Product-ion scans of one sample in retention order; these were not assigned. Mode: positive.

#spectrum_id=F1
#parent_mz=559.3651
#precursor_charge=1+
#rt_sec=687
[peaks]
moz=319.391 height=2
moz=474.221 height=3
moz=499.192 height=5
moz=501.210 height=4
moz=503.212 height=100
moz=504.105 height=5
moz=523.446 height=6
moz=540.362 height=4
moz=541.384 height=21
moz=542.387 height=8

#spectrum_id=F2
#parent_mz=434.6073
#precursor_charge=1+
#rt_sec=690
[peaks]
moz=116.101 height=2
moz=133.127 height=3
moz=134.134 height=100
moz=135.137 height=2

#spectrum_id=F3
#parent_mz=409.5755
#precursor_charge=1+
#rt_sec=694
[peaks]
moz=109.083 height=100
moz=297.180 height=5
moz=307.196 height=5
moz=348.788 height=7
moz=351.280 height=7
moz=353.276 height=6
moz=354.221 height=24
moz=378.310 height=8
moz=391.280 height=40
moz=392.318 height=11

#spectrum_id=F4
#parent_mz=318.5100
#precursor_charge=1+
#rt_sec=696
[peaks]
moz=112.129 height=38
moz=120.948 height=23
moz=125.102 height=28
moz=157.095 height=91
moz=169.180 height=21
moz=250.293 height=25
moz=255.304 height=51
moz=283.240 height=58
moz=301.125 height=100
moz=301.824 height=22

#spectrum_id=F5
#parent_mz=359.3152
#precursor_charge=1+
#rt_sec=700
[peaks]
moz=102.076 height=47
moz=120.081 height=82
moz=121.134 height=47
moz=124.054 height=43
moz=152.021 height=59
moz=205.069 height=53
moz=341.304 height=100

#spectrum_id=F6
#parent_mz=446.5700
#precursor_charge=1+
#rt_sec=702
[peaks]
moz=104.070 height=9
moz=115.147 height=1
moz=128.144 height=10
moz=146.024 height=3
moz=147.086 height=100
moz=147.949 height=1

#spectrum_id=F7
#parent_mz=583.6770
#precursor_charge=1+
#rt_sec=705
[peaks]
moz=219.161 height=42
moz=495.253 height=29
moz=499.231 height=23
moz=523.300 height=34
moz=524.495 height=35
moz=525.564 height=100
moz=527.208 height=23
moz=547.314 height=19
moz=565.314 height=89
moz=566.401 height=38

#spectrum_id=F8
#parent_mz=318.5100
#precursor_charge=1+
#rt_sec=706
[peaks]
moz=78.962 height=30
moz=99.047 height=39
moz=112.081 height=24
moz=143.142 height=100
moz=157.115 height=75
moz=169.161 height=58
moz=175.224 height=27
moz=258.873 height=38
moz=267.015 height=22
moz=301.182 height=52

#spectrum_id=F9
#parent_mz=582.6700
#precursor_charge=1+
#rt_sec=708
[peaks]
moz=497.265 height=27
moz=498.093 height=19
moz=522.347 height=25
moz=523.446 height=16
moz=524.478 height=51
moz=525.494 height=26
moz=526.228 height=61
moz=546.464 height=14
moz=564.297 height=47
moz=565.324 height=100

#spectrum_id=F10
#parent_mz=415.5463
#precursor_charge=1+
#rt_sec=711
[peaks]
moz=115.030 height=100
moz=116.049 height=1

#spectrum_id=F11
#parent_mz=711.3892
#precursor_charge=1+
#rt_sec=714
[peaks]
moz=505.363 height=3
moz=623.417 height=4
moz=635.456 height=3
moz=651.424 height=6
moz=652.802 height=5
moz=653.430 height=100
moz=667.324 height=3
moz=675.414 height=3
moz=693.314 height=8
moz=694.118 height=3

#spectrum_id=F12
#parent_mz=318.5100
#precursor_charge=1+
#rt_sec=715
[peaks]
moz=95.079 height=100
moz=99.041 height=10
moz=111.114 height=74
moz=127.152 height=49
moz=155.079 height=11
moz=157.125 height=28
moz=169.147 height=22
moz=282.993 height=14
moz=300.364 height=17
moz=301.191 height=41

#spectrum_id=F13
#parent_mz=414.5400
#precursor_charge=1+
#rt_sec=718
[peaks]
moz=104.091 height=3
moz=114.074 height=3
moz=115.078 height=100
moz=146.107 height=16
moz=147.091 height=7
moz=148.054 height=2
moz=301.157 height=6
moz=302.157 height=5
moz=397.231 height=2

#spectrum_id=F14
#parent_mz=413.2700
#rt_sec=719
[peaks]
moz=146.190 height=100
moz=147.146 height=6
moz=284.349 height=4
moz=301.188 height=10

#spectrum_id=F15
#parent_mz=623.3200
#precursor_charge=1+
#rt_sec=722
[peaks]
moz=147.117 height=2
moz=148.120 height=1
moz=244.997 height=2
moz=377.092 height=1
moz=378.095 height=2
moz=379.098 height=1
moz=433.154 height=8
moz=434.157 height=17
moz=435.160 height=12
moz=623.316 height=100

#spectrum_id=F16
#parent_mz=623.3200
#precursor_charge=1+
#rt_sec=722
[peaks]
moz=272.171 height=11
moz=336.239 height=11
moz=337.180 height=10
moz=433.132 height=30
moz=434.130 height=56
moz=435.153 height=31
moz=510.172 height=23
moz=511.155 height=35
moz=566.228 height=35
moz=567.212 height=100

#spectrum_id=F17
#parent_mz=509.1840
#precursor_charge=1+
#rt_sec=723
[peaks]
moz=223.055 height=13
moz=241.069 height=1
moz=279.094 height=8
moz=297.133 height=2
moz=397.048 height=5
moz=453.097 height=100
moz=509.191 height=15

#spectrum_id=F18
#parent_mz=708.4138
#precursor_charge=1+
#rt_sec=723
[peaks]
moz=396.378 height=8
moz=564.836 height=7
moz=604.466 height=10
moz=621.411 height=100
moz=622.592 height=41
moz=643.275 height=6
moz=647.686 height=16
moz=648.703 height=7
moz=689.736 height=14
moz=691.485 height=7

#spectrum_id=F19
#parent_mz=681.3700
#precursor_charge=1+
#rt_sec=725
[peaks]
moz=346.334 height=1
moz=546.775 height=2
moz=592.452 height=2
moz=621.294 height=18
moz=622.290 height=100
moz=623.943 height=2
moz=625.346 height=6
moz=637.328 height=2
moz=639.463 height=5
moz=663.665 height=3

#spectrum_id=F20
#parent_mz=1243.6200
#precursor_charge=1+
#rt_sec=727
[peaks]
moz=398.154 height=1
moz=509.186 height=1
moz=510.286 height=1
moz=565.350 height=4
moz=566.221 height=2
moz=567.120 height=2
moz=621.285 height=69
moz=622.322 height=100
moz=623.306 height=57

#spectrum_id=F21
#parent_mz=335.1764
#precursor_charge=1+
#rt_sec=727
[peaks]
moz=205.120 height=4
moz=213.133 height=11
moz=215.223 height=10
moz=223.033 height=22
moz=243.171 height=43
moz=271.166 height=45
moz=277.154 height=10
moz=279.076 height=100
moz=281.181 height=7
moz=305.204 height=4

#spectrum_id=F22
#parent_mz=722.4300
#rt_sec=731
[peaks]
moz=102.092 height=1
moz=102.128 height=100

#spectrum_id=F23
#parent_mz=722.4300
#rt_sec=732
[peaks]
moz=291.120 height=5
moz=621.340 height=19
moz=659.325 height=14
moz=661.407 height=4
moz=663.346 height=6
moz=664.472 height=6
moz=666.287 height=4
moz=676.477 height=4
moz=704.207 height=13
moz=705.510 height=100

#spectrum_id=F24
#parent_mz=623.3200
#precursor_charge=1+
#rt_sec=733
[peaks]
moz=271.182 height=6
moz=272.165 height=8
moz=273.210 height=6
moz=336.195 height=9
moz=337.200 height=7
moz=510.195 height=14
moz=511.178 height=28
moz=566.207 height=27
moz=567.221 height=100
moz=623.325 height=45

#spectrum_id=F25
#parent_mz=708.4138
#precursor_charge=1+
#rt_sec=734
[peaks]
moz=576.506 height=48
moz=621.484 height=100
moz=622.421 height=47
moz=634.359 height=34
moz=645.475 height=36
moz=648.520 height=62
moz=652.539 height=52
moz=689.448 height=37
moz=690.470 height=31
moz=691.490 height=89

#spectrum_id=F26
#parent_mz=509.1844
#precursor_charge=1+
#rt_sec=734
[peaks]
moz=223.054 height=13
moz=279.080 height=9
moz=297.201 height=1
moz=397.070 height=5
moz=453.130 height=100
moz=460.247 height=1

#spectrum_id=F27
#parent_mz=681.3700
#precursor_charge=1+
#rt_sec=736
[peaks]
moz=262.293 height=15
moz=581.432 height=16
moz=583.290 height=21
moz=621.405 height=54
moz=622.401 height=100
moz=623.506 height=26
moz=662.689 height=25
moz=663.332 height=51
moz=664.488 height=22
moz=672.869 height=23

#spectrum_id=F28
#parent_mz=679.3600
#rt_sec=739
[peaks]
moz=393.153 height=9
moz=399.392 height=10
moz=449.031 height=9
moz=461.380 height=14
moz=594.370 height=29
moz=619.355 height=30
moz=621.513 height=39
moz=643.443 height=23
moz=661.419 height=91
moz=662.511 height=100

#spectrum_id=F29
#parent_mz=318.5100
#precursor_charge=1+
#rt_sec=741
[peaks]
moz=97.122 height=34
moz=98.987 height=40
moz=127.170 height=49
moz=157.031 height=40
moz=191.217 height=32
moz=203.151 height=24
moz=258.263 height=22
moz=259.177 height=22
moz=283.238 height=27
moz=301.176 height=100

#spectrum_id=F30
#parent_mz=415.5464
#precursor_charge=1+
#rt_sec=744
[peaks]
moz=115.063 height=100
moz=116.100 height=1
moz=119.162 height=2
moz=357.292 height=2
moz=397.264 height=4
moz=398.305 height=2

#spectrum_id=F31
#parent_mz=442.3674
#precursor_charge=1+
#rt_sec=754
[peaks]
moz=313.221 height=45
moz=357.075 height=73
moz=368.048 height=26
moz=369.227 height=95
moz=382.310 height=66
moz=383.262 height=47
moz=385.192 height=29
moz=407.196 height=22
moz=424.206 height=73
moz=425.266 height=100

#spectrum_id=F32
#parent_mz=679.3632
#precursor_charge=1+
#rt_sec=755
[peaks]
moz=373.324 height=10
moz=421.355 height=17
moz=549.346 height=15
moz=618.742 height=11
moz=619.423 height=18
moz=621.324 height=28
moz=623.391 height=10
moz=635.111 height=14
moz=661.384 height=88
moz=662.446 height=100

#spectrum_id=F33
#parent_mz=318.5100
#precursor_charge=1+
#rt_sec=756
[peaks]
moz=98.929 height=50
moz=108.148 height=14
moz=115.088 height=14
moz=157.138 height=51
moz=169.139 height=17
moz=191.099 height=21
moz=243.124 height=15
moz=259.000 height=14
moz=260.231 height=16
moz=301.200 height=100

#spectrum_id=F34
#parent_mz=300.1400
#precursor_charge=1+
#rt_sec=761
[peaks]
moz=168.116 height=5
moz=172.934 height=5
moz=240.271 height=9
moz=241.139 height=10
moz=254.233 height=9
moz=258.085 height=5
moz=259.080 height=6
moz=265.299 height=5
moz=282.203 height=18
moz=283.141 height=100

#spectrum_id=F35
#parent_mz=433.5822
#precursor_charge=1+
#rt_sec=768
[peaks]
moz=127.101 height=6
moz=133.090 height=100
moz=275.130 height=5
moz=289.218 height=5
moz=321.087 height=4
moz=359.351 height=4
moz=374.941 height=4
moz=402.791 height=3
moz=415.474 height=23
moz=416.245 height=12

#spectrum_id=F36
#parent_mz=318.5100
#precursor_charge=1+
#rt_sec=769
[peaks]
moz=99.108 height=19
moz=111.149 height=38
moz=157.138 height=41
moz=165.165 height=8
moz=169.163 height=13
moz=243.158 height=15
moz=259.244 height=9
moz=261.193 height=9
moz=300.228 height=17
moz=301.166 height=100

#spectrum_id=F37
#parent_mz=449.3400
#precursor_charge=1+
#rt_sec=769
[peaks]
moz=119.110 height=55
moz=122.141 height=54
moz=145.962 height=56
moz=147.098 height=76
moz=148.100 height=100
moz=150.027 height=73
moz=164.919 height=61
moz=209.780 height=61
moz=276.893 height=56
moz=431.352 height=63

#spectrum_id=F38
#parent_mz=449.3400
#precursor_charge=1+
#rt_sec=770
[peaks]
moz=290.196 height=21
moz=291.253 height=22
moz=309.293 height=21
moz=389.133 height=22
moz=391.229 height=20
moz=405.147 height=17
moz=413.229 height=22
moz=417.406 height=14
moz=431.246 height=100
moz=432.199 height=27

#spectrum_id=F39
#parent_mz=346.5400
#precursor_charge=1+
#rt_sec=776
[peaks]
moz=235.006 height=9
moz=261.273 height=12
moz=283.227 height=9
moz=285.738 height=7
moz=286.341 height=7
moz=291.058 height=23
moz=303.080 height=9
moz=311.164 height=13
moz=328.219 height=31
moz=329.233 height=100

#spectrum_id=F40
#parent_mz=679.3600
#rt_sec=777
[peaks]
moz=561.467 height=10
moz=593.837 height=10
moz=594.791 height=8
moz=605.468 height=12
moz=619.308 height=21
moz=621.430 height=25
moz=635.005 height=14
moz=643.300 height=8
moz=661.383 height=84
moz=662.568 height=100

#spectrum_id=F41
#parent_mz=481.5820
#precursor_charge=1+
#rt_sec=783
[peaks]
moz=120.081 height=10
moz=121.063 height=1
moz=121.087 height=76
moz=122.090 height=1
moz=131.049 height=1
moz=163.076 height=3
moz=181.108 height=100
moz=182.112 height=2

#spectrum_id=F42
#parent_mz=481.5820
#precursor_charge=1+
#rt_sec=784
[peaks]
moz=120.123 height=4
moz=121.079 height=25
moz=163.154 height=1
moz=181.104 height=100
moz=182.079 height=3
moz=448.741 height=19
moz=463.490 height=3

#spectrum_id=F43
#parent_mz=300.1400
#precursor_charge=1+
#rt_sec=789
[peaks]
moz=237.186 height=4
moz=240.019 height=10
moz=241.154 height=5
moz=242.124 height=4
moz=243.175 height=6
moz=258.093 height=5
moz=259.133 height=12
moz=272.164 height=4
moz=282.105 height=48
moz=283.117 height=100

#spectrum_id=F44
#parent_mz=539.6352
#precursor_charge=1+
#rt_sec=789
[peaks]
moz=164.920 height=79
moz=167.030 height=62
moz=226.967 height=57
moz=273.044 height=60
moz=283.051 height=57
moz=309.193 height=58
moz=316.235 height=57
moz=357.147 height=100
moz=367.157 height=58
moz=530.683 height=58

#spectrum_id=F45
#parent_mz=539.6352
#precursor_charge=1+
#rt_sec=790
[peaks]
moz=451.286 height=19
moz=479.253 height=68
moz=480.128 height=27
moz=481.293 height=43
moz=482.197 height=30
moz=503.136 height=33
moz=504.142 height=22
moz=521.385 height=100
moz=522.340 height=68
moz=523.363 height=42

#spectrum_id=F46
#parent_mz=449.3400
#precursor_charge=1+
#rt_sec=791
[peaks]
moz=141.068 height=22
moz=142.121 height=17
moz=289.067 height=15
moz=290.219 height=26
moz=291.249 height=29
moz=308.148 height=15
moz=389.211 height=34
moz=391.228 height=27
moz=431.260 height=100
moz=449.340 height=53

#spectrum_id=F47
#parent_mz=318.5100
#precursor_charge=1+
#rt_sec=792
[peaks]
moz=97.115 height=16
moz=99.086 height=30
moz=157.103 height=41
moz=169.166 height=19
moz=203.255 height=10
moz=243.143 height=16
moz=258.949 height=14
moz=283.117 height=12
moz=300.230 height=23
moz=301.187 height=100

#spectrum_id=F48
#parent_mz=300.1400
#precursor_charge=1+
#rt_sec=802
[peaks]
moz=209.189 height=4
moz=237.098 height=8
moz=240.103 height=6
moz=254.133 height=7
moz=255.046 height=4
moz=259.051 height=6
moz=264.253 height=4
moz=265.195 height=4
moz=282.235 height=29
moz=283.212 height=100

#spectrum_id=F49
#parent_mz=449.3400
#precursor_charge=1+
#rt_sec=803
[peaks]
moz=141.100 height=20
moz=142.174 height=15
moz=289.012 height=18
moz=290.095 height=24
moz=291.157 height=19
moz=389.228 height=41
moz=391.153 height=17
moz=417.407 height=32
moz=431.286 height=100
moz=432.231 height=23

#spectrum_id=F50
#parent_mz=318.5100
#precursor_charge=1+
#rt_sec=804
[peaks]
moz=99.040 height=14
moz=101.054 height=6
moz=143.009 height=7
moz=157.044 height=23
moz=207.258 height=7
moz=258.101 height=6
moz=259.165 height=6
moz=263.089 height=35
moz=283.134 height=9
moz=301.062 height=100

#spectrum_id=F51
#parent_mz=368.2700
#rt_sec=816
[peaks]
moz=91.012 height=15
moz=106.086 height=8
moz=122.045 height=5
moz=123.038 height=100
moz=246.076 height=5
moz=285.323 height=5
moz=308.203 height=5
moz=322.313 height=7
moz=363.894 height=4

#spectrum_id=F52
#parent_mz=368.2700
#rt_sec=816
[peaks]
moz=91.040 height=5
moz=121.120 height=4
moz=122.986 height=100
moz=211.207 height=27
moz=229.238 height=16
moz=310.097 height=4
moz=322.188 height=5
moz=325.275 height=11
moz=350.281 height=15
moz=351.248 height=6

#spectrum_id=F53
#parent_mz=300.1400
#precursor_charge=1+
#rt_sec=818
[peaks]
moz=211.240 height=8
moz=239.997 height=12
moz=241.111 height=8
moz=242.265 height=7
moz=254.180 height=21
moz=255.096 height=7
moz=259.132 height=7
moz=265.248 height=13
moz=282.156 height=59
moz=283.250 height=100

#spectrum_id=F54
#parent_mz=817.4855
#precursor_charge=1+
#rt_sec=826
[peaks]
moz=203.038 height=1
moz=265.034 height=2
moz=283.003 height=100
moz=535.498 height=29
moz=547.300 height=2
moz=557.494 height=29
moz=565.260 height=1
moz=575.602 height=5
moz=609.400 height=1
moz=799.677 height=2

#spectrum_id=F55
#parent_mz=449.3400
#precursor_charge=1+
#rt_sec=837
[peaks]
moz=95.085 height=56
moz=101.063 height=32
moz=109.101 height=86
moz=123.117 height=100
moz=149.022 height=53
moz=151.148 height=43
moz=207.978 height=36
moz=293.797 height=39
moz=447.412 height=44

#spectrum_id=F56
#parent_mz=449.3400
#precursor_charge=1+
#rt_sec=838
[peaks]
moz=289.154 height=13
moz=290.203 height=19
moz=291.281 height=24
moz=307.165 height=11
moz=361.268 height=11
moz=389.135 height=30
moz=391.199 height=12
moz=413.389 height=21
moz=431.330 height=100
moz=432.266 height=23

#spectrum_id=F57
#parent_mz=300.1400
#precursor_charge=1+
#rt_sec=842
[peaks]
moz=199.058 height=6
moz=211.801 height=7
moz=240.218 height=7
moz=241.155 height=6
moz=242.149 height=5
moz=254.167 height=18
moz=272.150 height=6
moz=282.243 height=65
moz=283.117 height=100
moz=283.777 height=8

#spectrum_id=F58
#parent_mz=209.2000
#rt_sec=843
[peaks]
moz=113.132 height=3
moz=135.092 height=6
moz=139.114 height=17
moz=145.037 height=2
moz=148.993 height=70
moz=153.119 height=7
moz=167.048 height=42
moz=177.153 height=3
moz=181.169 height=5
moz=191.076 height=100

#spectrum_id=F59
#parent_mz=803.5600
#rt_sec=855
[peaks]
moz=203.160 height=5
moz=219.120 height=100
moz=220.162 height=81
moz=221.137 height=17
moz=561.292 height=5
moz=729.681 height=4
moz=730.474 height=13
moz=784.677 height=6
moz=785.792 height=25
moz=786.494 height=66

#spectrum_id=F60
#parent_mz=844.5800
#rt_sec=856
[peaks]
moz=325.716 height=37
moz=409.375 height=41
moz=506.215 height=36
moz=626.302 height=66
moz=647.765 height=37
moz=723.453 height=35
moz=760.144 height=34
moz=785.447 height=34
moz=788.513 height=100
moz=800.651 height=36

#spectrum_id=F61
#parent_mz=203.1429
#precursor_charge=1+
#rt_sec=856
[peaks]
moz=121.107 height=24
moz=133.135 height=29
moz=143.012 height=25
moz=145.162 height=41
moz=161.126 height=100
moz=161.990 height=18
moz=175.170 height=82
moz=185.151 height=50
moz=187.202 height=18
moz=188.105 height=20

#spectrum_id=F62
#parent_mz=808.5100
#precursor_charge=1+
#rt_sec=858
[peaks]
moz=152.007 height=9
moz=219.174 height=5
moz=241.156 height=5
moz=370.174 height=15
moz=371.177 height=17
moz=372.179 height=5
moz=588.341 height=4
moz=589.344 height=12
moz=590.347 height=9
moz=808.514 height=100

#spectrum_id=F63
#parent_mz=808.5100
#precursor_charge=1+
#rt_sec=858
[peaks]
moz=241.141 height=7
moz=242.130 height=5
moz=370.159 height=42
moz=371.147 height=39
moz=372.158 height=11
moz=588.370 height=36
moz=589.341 height=100
moz=590.306 height=61

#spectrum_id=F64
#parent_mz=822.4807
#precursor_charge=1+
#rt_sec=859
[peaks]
moz=299.969 height=3
moz=386.160 height=11
moz=518.261 height=9
moz=548.339 height=6
moz=604.275 height=100
moz=736.615 height=2
moz=763.630 height=5
moz=766.447 height=74
moz=804.532 height=5
moz=805.566 height=3

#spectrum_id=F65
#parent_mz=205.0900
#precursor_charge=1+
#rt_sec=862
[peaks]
moz=109.148 height=11
moz=137.048 height=2
moz=145.147 height=6
moz=149.032 height=100
moz=159.129 height=12
moz=161.169 height=5
moz=164.144 height=6
moz=186.125 height=3
moz=187.201 height=32
moz=190.152 height=7

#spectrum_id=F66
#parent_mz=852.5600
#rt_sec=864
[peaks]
moz=634.548 height=61
moz=767.158 height=89
moz=767.871 height=69
moz=776.316 height=41
moz=795.057 height=46
moz=808.482 height=81
moz=816.567 height=96
moz=817.749 height=58
moz=834.596 height=100
moz=835.636 height=57

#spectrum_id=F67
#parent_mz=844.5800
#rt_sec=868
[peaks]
moz=408.187 height=61
moz=514.266 height=37
moz=520.657 height=61
moz=759.269 height=82
moz=784.740 height=41
moz=786.785 height=56
moz=808.389 height=56
moz=809.900 height=51
moz=826.533 height=100
moz=832.867 height=48

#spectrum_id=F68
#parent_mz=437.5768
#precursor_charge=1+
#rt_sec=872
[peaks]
moz=101.019 height=46
moz=297.348 height=15
moz=323.058 height=13
moz=363.285 height=15
moz=377.100 height=28
moz=379.319 height=23
moz=392.306 height=13
moz=401.199 height=19
moz=419.215 height=100
moz=420.423 height=61

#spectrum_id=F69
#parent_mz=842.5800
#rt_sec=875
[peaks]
moz=463.246 height=46
moz=485.220 height=54
moz=486.377 height=64
moz=756.843 height=56
moz=757.965 height=65
moz=760.551 height=46
moz=782.396 height=100
moz=798.283 height=48
moz=807.018 height=86
moz=825.495 height=80

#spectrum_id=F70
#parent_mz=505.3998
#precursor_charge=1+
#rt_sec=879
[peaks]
moz=431.370 height=12
moz=445.171 height=35
moz=446.231 height=13
moz=447.152 height=24
moz=469.260 height=16
moz=487.381 height=100
moz=488.362 height=53
moz=496.784 height=45
moz=497.438 height=13
moz=505.397 height=89

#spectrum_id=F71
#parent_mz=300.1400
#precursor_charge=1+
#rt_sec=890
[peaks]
moz=237.214 height=10
moz=240.148 height=18
moz=241.250 height=7
moz=255.244 height=6
moz=258.296 height=7
moz=264.161 height=7
moz=281.175 height=6
moz=282.262 height=38
moz=283.199 height=100
moz=291.838 height=7

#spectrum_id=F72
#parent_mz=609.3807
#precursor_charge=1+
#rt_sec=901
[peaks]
moz=363.233 height=25
moz=419.262 height=100
moz=475.224 height=62
moz=524.190 height=16
moz=535.302 height=14
moz=549.196 height=25
moz=551.683 height=19
moz=553.403 height=15
moz=591.278 height=42
moz=592.412 height=46

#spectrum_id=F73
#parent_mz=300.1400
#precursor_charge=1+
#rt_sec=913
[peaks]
moz=168.151 height=5
moz=182.089 height=6
moz=223.164 height=10
moz=240.299 height=13
moz=242.292 height=5
moz=258.092 height=5
moz=259.166 height=7
moz=265.266 height=11
moz=282.155 height=37
moz=283.197 height=100

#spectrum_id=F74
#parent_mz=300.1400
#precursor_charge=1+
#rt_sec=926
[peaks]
moz=168.127 height=9
moz=215.095 height=5
moz=223.208 height=5
moz=236.928 height=10
moz=240.174 height=9
moz=255.260 height=6
moz=265.252 height=7
moz=271.267 height=5
moz=282.271 height=45
moz=283.221 height=100

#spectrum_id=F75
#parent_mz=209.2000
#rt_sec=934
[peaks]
moz=113.111 height=3
moz=135.104 height=3
moz=149.045 height=83
moz=153.092 height=11
moz=167.033 height=34
moz=177.112 height=3
moz=181.165 height=4
moz=182.178 height=39
moz=191.047 height=100
moz=191.801 height=3

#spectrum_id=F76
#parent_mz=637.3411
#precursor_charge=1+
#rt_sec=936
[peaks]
moz=311.111 height=4
moz=337.187 height=5
moz=353.198 height=7
moz=367.187 height=13
moz=375.061 height=40
moz=385.165 height=4
moz=417.203 height=4
moz=431.128 height=100
moz=581.215 height=5
moz=637.335 height=74

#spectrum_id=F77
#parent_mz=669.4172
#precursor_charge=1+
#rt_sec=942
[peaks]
moz=371.179 height=15
moz=427.185 height=14
moz=458.671 height=34
moz=539.403 height=17
moz=595.479 height=15
moz=609.391 height=27
moz=611.310 height=100
moz=613.402 height=32
moz=633.573 height=19
moz=651.392 height=36

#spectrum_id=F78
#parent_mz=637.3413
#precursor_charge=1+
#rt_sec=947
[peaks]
moz=297.078 height=4
moz=311.143 height=4
moz=337.261 height=5
moz=353.193 height=6
moz=367.243 height=12
moz=375.135 height=43
moz=385.288 height=4
moz=417.144 height=4
moz=431.177 height=100
moz=581.305 height=28

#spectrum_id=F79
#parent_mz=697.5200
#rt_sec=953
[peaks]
moz=146.982 height=9
moz=474.468 height=2
moz=492.478 height=3
moz=514.459 height=100
moz=638.451 height=95
moz=697.525 height=16

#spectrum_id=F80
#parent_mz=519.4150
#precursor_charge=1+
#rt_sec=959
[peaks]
moz=431.329 height=14
moz=445.171 height=16
moz=459.091 height=35
moz=461.141 height=35
moz=463.344 height=15
moz=474.843 height=15
moz=483.126 height=13
moz=501.305 height=100
moz=502.347 height=28
moz=511.007 height=19

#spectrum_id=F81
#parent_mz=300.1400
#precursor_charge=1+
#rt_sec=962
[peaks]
moz=168.032 height=5
moz=213.069 height=5
moz=241.113 height=4
moz=242.064 height=6
moz=253.227 height=4
moz=254.308 height=8
moz=255.047 height=7
moz=258.092 height=6
moz=282.249 height=46
moz=283.194 height=100

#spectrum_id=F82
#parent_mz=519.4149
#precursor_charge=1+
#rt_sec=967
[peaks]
moz=311.254 height=21
moz=399.131 height=15
moz=431.224 height=24
moz=435.119 height=19
moz=443.174 height=22
moz=459.374 height=31
moz=460.541 height=14
moz=461.287 height=24
moz=501.350 height=100
moz=502.310 height=31

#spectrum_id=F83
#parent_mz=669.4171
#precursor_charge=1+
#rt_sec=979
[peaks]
moz=313.280 height=3
moz=353.051 height=4
moz=389.329 height=3
moz=544.699 height=3
moz=551.612 height=3
moz=609.106 height=3
moz=610.628 height=3
moz=611.328 height=100
moz=613.334 height=3
moz=651.551 height=5

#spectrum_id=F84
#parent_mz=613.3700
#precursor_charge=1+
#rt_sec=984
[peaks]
moz=444.180 height=8
moz=445.183 height=11
moz=499.241 height=5
moz=500.243 height=50
moz=501.246 height=100
moz=556.307 height=5
moz=557.308 height=28
moz=613.374 height=2

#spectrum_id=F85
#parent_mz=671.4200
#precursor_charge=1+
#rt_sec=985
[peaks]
moz=411.382 height=4
moz=483.394 height=5
moz=551.351 height=5
moz=586.142 height=10
moz=611.358 height=36
moz=612.369 height=100
moz=613.274 height=30
moz=652.615 height=10
moz=653.445 height=13
moz=654.466 height=9

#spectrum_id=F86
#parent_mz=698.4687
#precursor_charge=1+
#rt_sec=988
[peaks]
moz=311.334 height=13
moz=453.331 height=7
moz=611.342 height=100
moz=613.088 height=10
moz=637.647 height=8
moz=638.481 height=16
moz=639.376 height=16
moz=640.349 height=9
moz=680.535 height=14
moz=681.507 height=25

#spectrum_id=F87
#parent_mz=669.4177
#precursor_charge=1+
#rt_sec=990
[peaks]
moz=283.270 height=10
moz=549.461 height=10
moz=571.481 height=25
moz=609.413 height=9
moz=610.022 height=9
moz=611.371 height=100
moz=613.345 height=11
moz=633.556 height=28
moz=651.126 height=9
moz=652.107 height=13

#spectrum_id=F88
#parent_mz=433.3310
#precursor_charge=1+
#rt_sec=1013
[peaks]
moz=85.112 height=42
moz=99.066 height=17
moz=127.078 height=71
moz=141.096 height=76
moz=148.982 height=21
moz=275.052 height=100
moz=289.043 height=89
moz=293.232 height=25
moz=307.192 height=23
moz=416.325 height=21

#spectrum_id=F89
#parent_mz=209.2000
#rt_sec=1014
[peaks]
moz=135.174 height=5
moz=139.167 height=22
moz=149.043 height=73
moz=151.149 height=11
moz=166.205 height=8
moz=167.122 height=51
moz=181.160 height=5
moz=182.196 height=39
moz=191.043 height=100
moz=191.890 height=5

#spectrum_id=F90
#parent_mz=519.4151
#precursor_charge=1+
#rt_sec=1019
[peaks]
moz=371.307 height=13
moz=387.272 height=18
moz=435.019 height=11
moz=459.191 height=33
moz=461.179 height=40
moz=473.950 height=18
moz=484.259 height=12
moz=489.409 height=16
moz=501.397 height=100
moz=502.366 height=36

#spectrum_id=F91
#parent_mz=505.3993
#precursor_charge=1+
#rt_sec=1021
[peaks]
moz=385.423 height=11
moz=393.199 height=10
moz=429.239 height=12
moz=445.293 height=12
moz=447.069 height=23
moz=469.257 height=12
moz=470.354 height=17
moz=487.366 height=100
moz=488.305 height=32
moz=496.692 height=51

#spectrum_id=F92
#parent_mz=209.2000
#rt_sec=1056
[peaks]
moz=100.114 height=7
moz=113.089 height=3
moz=139.089 height=26
moz=149.022 height=83
moz=151.157 height=5
moz=167.088 height=45
moz=181.159 height=6
moz=182.219 height=32
moz=189.983 height=3
moz=191.091 height=100

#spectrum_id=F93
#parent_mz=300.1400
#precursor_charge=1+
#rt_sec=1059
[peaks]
moz=163.184 height=4
moz=177.102 height=4
moz=212.146 height=5
moz=225.258 height=5
moz=240.217 height=7
moz=254.266 height=11
moz=258.302 height=8
moz=259.030 height=6
moz=282.232 height=28
moz=283.146 height=100

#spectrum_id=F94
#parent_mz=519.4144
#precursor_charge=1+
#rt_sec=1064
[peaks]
moz=311.333 height=14
moz=339.909 height=16
moz=433.882 height=15
moz=434.990 height=15
moz=459.215 height=45
moz=461.179 height=27
moz=483.346 height=15
moz=501.462 height=100
moz=502.513 height=26
moz=513.737 height=12

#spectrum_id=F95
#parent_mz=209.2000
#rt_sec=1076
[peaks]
moz=135.144 height=5
moz=139.126 height=30
moz=149.037 height=88
moz=151.123 height=6
moz=153.158 height=8
moz=163.139 height=5
moz=167.141 height=49
moz=181.235 height=6
moz=182.174 height=45
moz=191.087 height=100

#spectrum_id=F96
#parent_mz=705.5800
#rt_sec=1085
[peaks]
moz=125.000 height=2
moz=184.073 height=100
moz=185.077 height=27
moz=186.078 height=12

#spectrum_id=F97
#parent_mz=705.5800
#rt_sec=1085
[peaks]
moz=184.093 height=100
moz=185.077 height=26
moz=186.090 height=10
moz=686.550 height=2
moz=687.708 height=13

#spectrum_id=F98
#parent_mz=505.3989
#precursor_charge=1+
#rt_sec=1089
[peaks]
moz=363.962 height=11
moz=388.296 height=10
moz=445.356 height=13
moz=447.387 height=11
moz=449.402 height=21
moz=469.532 height=11
moz=487.540 height=56
moz=488.445 height=38
moz=496.896 height=50
moz=505.392 height=100

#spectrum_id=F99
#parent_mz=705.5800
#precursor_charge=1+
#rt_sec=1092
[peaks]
moz=125.000 height=3
moz=184.073 height=100
moz=185.077 height=26
moz=186.077 height=11

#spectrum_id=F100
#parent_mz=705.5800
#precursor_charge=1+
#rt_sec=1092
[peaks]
moz=184.082 height=100
moz=185.042 height=27
moz=186.032 height=10
moz=686.520 height=6
moz=687.564 height=11

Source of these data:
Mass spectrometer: LTQ Velos ETD
Sample: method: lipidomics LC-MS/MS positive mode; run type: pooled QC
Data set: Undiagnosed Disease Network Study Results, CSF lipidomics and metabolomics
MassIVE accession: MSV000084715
